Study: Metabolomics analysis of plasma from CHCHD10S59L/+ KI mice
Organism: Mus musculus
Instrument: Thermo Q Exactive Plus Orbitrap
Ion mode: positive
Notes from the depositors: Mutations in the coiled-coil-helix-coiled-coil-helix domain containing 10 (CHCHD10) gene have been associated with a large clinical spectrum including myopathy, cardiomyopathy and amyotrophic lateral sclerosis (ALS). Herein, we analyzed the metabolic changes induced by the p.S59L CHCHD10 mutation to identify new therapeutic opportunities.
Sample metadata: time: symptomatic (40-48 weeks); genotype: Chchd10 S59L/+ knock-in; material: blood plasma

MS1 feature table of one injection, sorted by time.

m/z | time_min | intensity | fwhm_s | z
364.122 | 5.23 | 7.7e5 | 1 | 1
112.076 | 5.25 | 6.3e5 | 5 | -
242.176 | 5.25 | 5.5e5 | 8 | -
321.128 | 5.26 | 1.9e6 | 19 | -
699.375 | 5.26 | 2.6e5 | 14 | -
271.202 | 5.26 | 4.1e5 | 15 | 1
289.101 | 5.27 | 2.9e5 | 8 | -
370.296 | 5.30 | 1.3e6 | 7 | 1
227.176 | 5.30 | 3.4e5 | 8 | -
564.361 | 5.31 | 3.4e5 | 7 | -
112.076 | 5.32 | 5.6e5 | 5 | -
74.061 | 5.33 | 6.6e5 | 10 | -
300.193 | 5.34 | 2.8e5 | 13 | -
360.151 | 5.35 | 1.3e6 | 7 | 1
174.149 | 5.35 | 4.6e5 | 6 | 1
372.312 | 5.35 | 1.8e6 | 6 | 1
364.123 | 5.35 | 8.8e5 | 2 | -
276.147 | 5.36 | 6.2e5 | 15 | -
381.081 | 5.36 | 6.0e5 | 8 | 1
325.114 | 5.36 | 5.4e5 | 9 | 1
99.092 | 5.37 | 3.2e5 | 7 | -
366.110 | 5.37 | 4.1e5 | 8 | -
388.183 | 5.38 | 3.0e5 | 9 | -
112.076 | 5.39 | 5.2e5 | 2 | -
59.061 | 5.39 | 3.4e5 | 92 | -
102.128 | 5.40 | 8.9e5 | 8 | 1
112.076 | 5.42 | 6.0e5 | 2 | -
368.281 | 5.42 | 3.7e5 | 5 | 1
104.071 | 5.42 | 3.5e5 | 226 | -
297.182 | 5.43 | 7.7e5 | 6 | 1
115.124 | 5.44 | 3.5e5 | 96 | -
86.061 | 5.45 | 7.4e5 | 54 | -
242.150 | 5.46 | 3.4e5 | 6 | 1
180.087 | 5.46 | 1.0e6 | 1 | -
380.096 | 5.46 | 5.4e5 | 2 | -
85.029 | 5.46 | 3.7e5 | 2 | -
145.050 | 5.46 | 3.0e5 | 10 | -
196.108 | 5.47 | 9.1e5 | 10 | -
130.159 | 5.53 | 6.2e5 | 99 | -
115.124 | 5.53 | 3.4e5 | 32 | -
360.229 | 5.53 | 2.6e5 | 7 | 1
134.118 | 5.55 | 8.6e5 | 7 | 1
359.190 | 5.55 | 2.7e5 | 5 | 1
343.144 | 5.55 | 1.0e6 | 1 | 1
187.072 | 5.58 | 1.5e6 | 8 | -
186.088 | 5.58 | 4.0e5 | 5 | -
364.122 | 5.58 | 1.7e6 | 2 | 1
180.087 | 5.58 | 6.7e5 | 1 | -
380.097 | 5.58 | 3.5e5 | 2 | -
192.124 | 5.58 | 3.3e5 | 7 | 1
267.117 | 5.59 | 2.0e6 | 3 | 1
114.092 | 5.59 | 6.3e5 | 40 | -
232.130 | 5.59 | 5.3e5 | 9 | 1
300.193 | 5.60 | 3.5e5 | 11 | -
321.218 | 5.62 | 5.3e5 | 13 | -
192.160 | 5.62 | 4.7e5 | 7 | 1
344.281 | 5.65 | 7.0e5 | 5 | 1
86.097 | 5.65 | 3.6e5 | 7 | -
113.108 | 5.67 | 2.6e5 | 168 | -
74.061 | 5.68 | 1.1e6 | 10 | -
210.080 | 5.68 | 2.7e5 | 5 | -
364.123 | 5.68 | 1.2e6 | 1 | 1
180.087 | 5.68 | 3.0e5 | 2 | -
167.093 | 5.73 | 1.9e6 | 4 | 1
221.093 | 5.73 | 3.4e5 | 5 | -
325.250 | 5.73 | 6.9e5 | 3 | 1
343.144 | 5.76 | 5.9e5 | 1 | -
180.087 | 5.76 | 5.0e5 | 1 | -
325.249 | 5.77 | 8.1e5 | 1 | 1
343.144 | 5.78 | 5.6e5 | 1 | -
315.229 | 5.78 | 2.6e5 | 7 | 1
215.176 | 5.80 | 5.3e5 | 8 | -
187.181 | 5.80 | 3.7e5 | 5 | 1
364.122 | 5.81 | 1.7e6 | 1 | 1
180.087 | 5.81 | 6.2e5 | 1 | -
380.097 | 5.81 | 3.8e5 | 1 | -
305.135 | 5.81 | 2.9e5 | 1 | -
173.093 | 5.81 | 2.8e5 | 1 | -
98.097 | 5.81 | 3.8e5 | 7 | -
116.108 | 5.82 | 9.3e5 | 6 | 1
559.333 | 5.82 | 4.1e5 | 3 | 1
287.234 | 5.83 | 7.6e5 | 5 | -
112.076 | 5.86 | 7.3e5 | 28 | -
273.135 | 5.86 | 3.4e5 | 5 | 1
319.151 | 5.87 | 1.7e6 | 1 | -
131.090 | 5.87 | 5.8e5 | 172 | -
323.146 | 5.87 | 5.5e5 | 1 | -
363.229 | 5.87 | 3.7e5 | 5 | 1
333.130 | 5.87 | 2.6e5 | 1 | -
456.333 | 5.88 | 3.1e5 | 4 | 1
608.387 | 5.88 | 2.8e5 | 4 | 1
126.022 | 5.88 | 1.6e6 | 1 | -
180.087 | 5.88 | 8.0e5 | 1 | -
114.067 | 5.88 | 6.7e5 | 14 | -
189.087 | 5.88 | 3.2e5 | 1 | -
171.077 | 5.88 | 3.1e5 | 1 | -
335.197 | 5.89 | 4.3e5 | 4 | 1
594.428 | 5.90 | 2.7e5 | 3 | 1
191.107 | 5.91 | 7.0e5 | 11 | -
112.076 | 5.91 | 6.7e5 | 9 | -
